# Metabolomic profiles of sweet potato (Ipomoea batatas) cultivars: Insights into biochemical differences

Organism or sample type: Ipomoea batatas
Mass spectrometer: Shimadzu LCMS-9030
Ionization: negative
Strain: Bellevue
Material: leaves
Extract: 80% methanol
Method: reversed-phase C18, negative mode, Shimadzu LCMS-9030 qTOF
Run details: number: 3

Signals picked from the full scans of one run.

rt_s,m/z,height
267,550.2397,1.8e3
267,578.2718,1.1e3
267,580.2087,9.4e2
267,517.1267,2.1e3
267,561.2738,1.8e3
267,293.1066,1.6e3
267,495.2361,1.6e3
267,639.2138,1.0e3
267,789.3013,1.0e3
267,515.2837,9.8e2
268,713.4759,1.2e3
268,591.2649,9.1e2
268,524.2806,2.9e3
268,659.2386,1.6e3
268,409.1304,1.6e3
268,917.2552,1.2e3
268,711.3595,9.5e2
268,633.3137,9.5e2
268,357.0616,1.3e3
268,560.2835,1.2e3
268,559.2580,1.2e3
268,553.2281,3.4e3
268,537.1992,3.3e3
268,621.2149,1.9e3
268,447.2520,1.1e3
268,615.2543,9.9e2
269,561.2786,1.6e3
269,225.1498,1.2e3
269,488.3892,1.1e3
269,442.2542,1.1e3
269,515.2306,9.5e2
269,531.1158,9.2e2
269,993.4694,1.3e3
269,749.3416,1.1e3
269,515.2654,9.8e2
269,597.2626,9.6e2
269,671.2728,9.4e2
269,581.2262,1.7e3
269,509.2382,1.3e3
269,533.2974,1.2e3
